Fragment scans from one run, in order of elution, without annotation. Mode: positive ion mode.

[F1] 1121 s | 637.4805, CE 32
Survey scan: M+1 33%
 mass/charge        Abund
    637.4818          999
     70.8271           41
    153.4128           21
     57.8833           20
     67.1986           19
    217.5280           18

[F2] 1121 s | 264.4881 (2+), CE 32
 mass/charge        Abund
    227.4518          999
    234.4593          489
    236.4569          458
    227.9520          339
    220.4436          234
    146.9747          187
    236.9567          170
    243.4650          168
    234.9596          157
    289.9167          152
    229.4494          134
    128.9641           90
    218.4453           87
     96.9373           82

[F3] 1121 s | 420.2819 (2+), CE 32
 mass/charge        Abund
    184.0734          999
    504.3438          326
    411.7758          275
     86.0965          253
    337.1833          250
    410.7766          199
    335.1677          119
    236.2366          114
    336.1854          112
    125.0003           76
    411.2802           71
    256.0067           69
    163.0168           66
    355.1943           64

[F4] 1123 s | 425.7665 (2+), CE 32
 mass/charge        Abund
    184.0735          999
    490.3664          692
     86.0965          383
    365.1932          201
    491.3670          160
    125.0005          151
    343.1963          135
    344.1968          117
    104.1064          113
    507.3568           96
    359.1645           91
     83.0851           87
    362.1635           80
    360.1618           79

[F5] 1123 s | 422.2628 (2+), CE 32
 mass/charge        Abund
    504.3454          999
    184.0736          584
    340.1808          568
     86.0964          447
    505.3477          252
    163.0157          209
    125.0003          166
    190.0030          118
    478.3256          111
    338.1688          100
    341.1806           90
    445.2701           82
    189.0054           79
    506.3561           76

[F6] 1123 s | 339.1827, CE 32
 mass/charge        Abund
    310.9314          999
    220.8842          919
    202.8737          891
    322.9519          801
    304.9416          591
    218.8681          533
    189.0055          512
    328.9420          326
    185.0113          302
    174.9901          279
    203.0206          239
    199.0276          213
    292.9154          203
    170.9950          182

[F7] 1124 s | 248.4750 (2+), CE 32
 mass/charge        Abund
    227.4512          999
    188.0222          481
    220.4441          468
    236.4592          380
    159.0664          351
    227.9551          340
    289.9192          298
    146.9753          268
    234.0295          248
    229.4532          194
     96.9380          192
    236.9556          189
    217.0123          171
    189.0061          163

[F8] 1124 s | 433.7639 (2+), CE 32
 mass/charge        Abund
    506.3609          999
    184.0735          444
     86.0965          424
    507.3643          220
    163.0160          161
    362.1643          146
    125.0002          142
    447.2875          101
    359.1642          100
    360.1662           94
    211.0268           77
    361.1660           72
    185.0122           62
    155.9619           57

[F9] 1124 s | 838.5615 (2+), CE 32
 mass/charge        Abund
    526.3301          999
    506.3609          672
    184.0735          436
    527.3321          225
    524.2670          162
    125.0000          156
    507.3639          132
    163.0155          118
    627.5350          115
    181.0256           93
   1151.7909           85
    525.2678           74
   1150.8073           73
    363.9856           71

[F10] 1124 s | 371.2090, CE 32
 mass/charge        Abund
    322.9521          999
    304.9412          963
    202.8736          808
    310.9331          617
    189.0060          465
    220.8841          441
    339.1845          433
    218.8693          390
    185.0109          292
    203.0219          257
    199.0273          233
    311.2904          232
    174.9892          216
    292.9227          207

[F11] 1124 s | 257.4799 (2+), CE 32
 mass/charge        Abund
    210.9717          999
    180.9623          696
    196.9557          624
    194.9769          409
    202.8876          402
    218.8845          297
    125.0268          291
    224.9881          280
    217.8822          219
    140.0686          190
    227.4531          184
    166.9457          168
    219.8781          137
    242.9962          136

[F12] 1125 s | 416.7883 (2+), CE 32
 mass/charge        Abund
    327.2166          999
    506.3621          541
     86.0964          230
    328.2197          198
    507.3647           90
    163.0156           87
    184.0726           84
    125.0001           81
    447.2853           62
     91.0541           52
    345.2255           48

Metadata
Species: Homo sapiens
MS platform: Thermo Q Exactive HF-X Orbitrap
Preparation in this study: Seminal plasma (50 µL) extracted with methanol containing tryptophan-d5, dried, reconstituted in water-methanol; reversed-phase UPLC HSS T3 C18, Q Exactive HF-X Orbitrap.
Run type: standard
Material: NIST SRM 1950 blood plasma
This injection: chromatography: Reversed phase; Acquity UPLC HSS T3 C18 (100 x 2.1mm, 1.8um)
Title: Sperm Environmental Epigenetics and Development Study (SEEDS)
